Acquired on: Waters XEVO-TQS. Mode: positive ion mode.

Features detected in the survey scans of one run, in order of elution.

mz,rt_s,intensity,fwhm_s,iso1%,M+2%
235.819,140,3.5e6,65,-,-
234.090,140,3.1e6,116,-,-
239.085,140,3.1e6,31,-,-
239.021,140,2.7e6,47,-,-
353.315,140,2.7e6,37,-,-
281.090,140,2.6e6,47,-,-
453.388,142,6.9e7,12,-,-
453.324,142,6.9e7,12,-,-
453.260,142,6.7e7,12,-,-
453.452,142,6.6e7,12,-,-
453.196,142,6.5e7,12,-,-
453.004,142,6.4e7,10,-,-
453.516,142,6.2e7,12,-,-
453.068,142,6.0e7,12,-,-
453.132,142,5.9e7,12,-,-
453.580,142,5.7e7,12,-,-
452.940,142,5.4e7,10,-,-
453.645,142,4.8e7,10,-,-
452.876,142,4.5e7,8,-,-
452.812,142,3.9e7,12,-,-
453.709,142,3.9e7,12,-,-
453.773,142,3.3e7,14,-,-
453.901,142,2.5e7,10,-,-
454.349,142,2.0e7,12,-,-
453.965,142,2.0e7,8,-,-
454.157,142,1.5e7,12,-,-
217.313,142,6.5e6,14,-,-
108.962,142,5.6e6,10,-,-
109.282,142,5.2e6,14,-,-
227.559,142,5.1e6,31,-,-
217.185,142,4.9e6,22,-,-
238.637,142,4.2e6,20,-,-
280.578,142,3.8e6,67,-,-
236.075,142,3.7e6,145,-,-
235.755,142,3.7e6,41,-,-
130.031,142,3.6e6,33,-,-
130.351,142,3.3e6,18,-,-
283.331,142,3.0e6,49,-,-
130.287,142,3.0e6,27,-,-
194.645,142,2.9e6,27,-,-
293.448,142,2.9e6,102,-,-
129.903,144,4.6e6,12,-,-
130.095,144,4.2e6,12,-,-
129.839,144,3.8e6,20,-,-
129.967,144,3.6e6,47,-,-
101.853,144,3.6e6,63,-,-
239.213,144,3.3e6,22,-,-
223.653,144,3.1e6,31,-,-
235.179,144,2.9e6,49,-,-
352.931,144,2.5e6,20,-,-
238.893,144,2.4e6,22,-,-
194.581,144,2.3e6,18,-,-
353.443,144,2.1e6,20,-,-
226.214,146,1.2e7,12,-,-
225.958,146,8.4e6,18,-,-
226.662,146,4.8e6,14,-,-
68.808,146,4.4e6,102,-,-
282.114,146,4.0e6,41,-,-
114.341,146,3.7e6,102,-,-
282.050,146,3.6e6,22,-,-
130.159,146,3.6e6,35,-,-
130.223,146,3.5e6,20,-,-
111.716,146,3.2e6,24,-,-
178.828,146,3.1e6,10,-,-
199.384,146,3.1e6,67,-,-
239.149,146,2.9e6,37,-,-
128.750,146,2.5e6,18,-,-
111.203,148,6.2e6,29,-,-
130.543,148,5.1e6,22,-,-
292.680,148,4.0e6,165,-,-
68.872,148,3.5e6,71,-,-
100.701,148,3.4e6,18,-,-
182.350,148,2.3e6,27,-,-
179.276,150,2.9e6,55,-,-
233.898,150,2.5e6,16,-,-
280.770,150,2.4e6,22,-,-
236.331,150,2.1e6,24,-,-
293.384,152,3.6e6,88,-,-
163.075,152,3.0e6,31,-,-
163.203,152,2.7e6,12,-,-
238.829,152,2.1e6,45,-,-
162.947,154,5.2e6,6,-,-
283.011,154,3.0e6,33,-,-
163.139,154,2.5e6,14,-,-
161.410,154,2.5e6,8,-,-
101.725,154,2.3e6,33,-,-
193.748,154,2.2e6,10,-,-
235.883,156,3.8e6,33,-,-
68.680,156,3.2e6,120,-,-
198.871,156,2.7e6,39,-,-
207.004,156,1.9e6,20,-,-
207.260,156,1.8e6,16,-,-
131.440,158,4.9e6,27,-,-
128.110,158,4.6e6,14,-,-
128.622,158,2.8e6,20,-,-
163.267,158,2.3e6,14,-,-
173.129,158,1.8e6,14,-,-
233.962,160,3.1e6,24,-,-
281.282,160,3.0e6,18,-,-
233.642,160,2.8e6,31,-,-
141.942,160,1.9e6,18,-,-
111.972,162,3.6e6,33,-,-
134.002,162,2.3e6,43,-,-
292.551,162,1.8e6,18,-,-
86.804,164,4.0e6,43,-,-
87.060,164,3.1e6,14,-,-
100.765,164,2.3e6,14,-,-
282.883,164,2.3e6,22,-,-
173.193,164,2.1e6,18,-,-
134.130,164,2.0e6,20,-,-
176.587,164,1.8e6,16,-,-
86.676,164,1.8e6,14,-,-
101.149,166,5.3e6,16,-,-
238.893,166,2.5e6,41,-,-
222.948,166,2.3e6,31,-,-
293.576,166,2.3e6,14,-,-
134.066,166,1.7e6,14,-,-
178.956,168,2.3e6,20,-,-
117.800,168,2.3e6,31,-,-
234.026,168,2.2e6,18,-,-
222.884,168,2.0e6,33,-,-
100.829,168,1.9e6,16,-,-
224.421,170,3.4e6,45,-,-
144.376,170,3.1e6,71,-,-
233.898,170,3.0e6,22,-,-
129.263,170,2.5e6,49,-,-
179.148,172,2.9e6,27,-,-
223.781,172,2.7e6,16,-,-
145.977,172,2.6e6,18,-,-
179.212,172,2.6e6,33,-,-
223.076,172,2.1e6,16,-,-
69.320,172,1.8e6,12,-,-
180.109,172,1.7e6,16,-,-
222.628,172,1.7e6,14,-,-
235.499,174,3.1e6,35,-,-
112.676,176,4.7e6,27,-,-
112.292,176,4.0e6,18,-,-
113.125,176,4.0e6,57,-,-
112.036,176,4.0e6,18,-,-
179.020,176,3.5e6,75,-,-
194.709,176,2.7e6,14,-,-
220.835,176,2.2e6,14,-,-
283.395,176,2.2e6,18,-,-
280.898,176,2.0e6,12,-,-
111.396,176,2.0e6,16,-,-
111.011,178,5.7e6,16,-,-
110.627,178,5.5e6,24,-,-
110.691,178,5.5e6,12,-,-
292.744,178,4.4e6,118,-,-
158.080,178,3.6e6,55,-,-
161.410,178,2.9e6,27,-,-
145.465,178,2.8e6,92,-,-
172.168,178,2.5e6,16,-,-
371.051,178,2.4e6,31,-,-
193.620,178,2.1e6,16,-,-
217.377,180,3.7e6,18,-,-
176.651,180,3.1e6,135,-,-
198.807,180,3.0e6,155,-,-
150.780,180,2.9e6,16,-,-
112.932,180,2.8e6,59,-,-
178.700,180,2.8e6,39,-,-
151.164,180,2.6e6,39,-,-
158.144,180,2.4e6,31,-,-
222.500,183,2.9e6,49,-,-
234.859,183,2.4e6,14,-,-
186.961,183,2.3e6,24,-,-
133.809,183,2.0e6,27,-,-
233.770,185,2.7e6,24,-,-
151.036,185,2.3e6,20,-,-
150.972,185,2.1e6,8,-,-
295.049,185,1.8e6,22,-,-
282.242,185,1.7e6,33,-,-
118.312,187,2.9e6,27,-,-
133.873,187,2.2e6,39,-,-
233.834,187,1.8e6,12,-,-
221.604,189,2.9e6,55,-,-
283.203,189,2.4e6,37,-,-
283.011,189,1.8e6,12,-,-
130.543,191,4.7e6,35,-,-
236.267,191,3.9e6,67,-,-
158.272,191,2.7e6,47,-,-
234.026,191,2.5e6,45,-,-
371.243,191,2.5e6,27,-,-
371.179,191,2.4e6,20,-,-
122.090,191,2.2e6,16,-,-
239.277,191,1.9e6,14,-,-
86.740,193,4.3e6,14,-,-
148.794,193,3.4e6,33,-,-
146.425,193,3.2e6,96,-,-
68.744,193,3.2e6,108,-,-
148.602,193,3.1e6,16,-,-
149.371,193,2.6e6,14,-,-
239.341,193,2.4e6,24,-,-
193.620,193,2.1e6,22,-,-
220.835,193,2.1e6,14,-,-
174.025,193,1.8e6,27,-,-
171.528,195,3.6e6,24,-,-
199.448,195,3.0e6,149,-,-
172.040,195,2.9e6,31,-,-
149.307,195,2.6e6,24,-,-
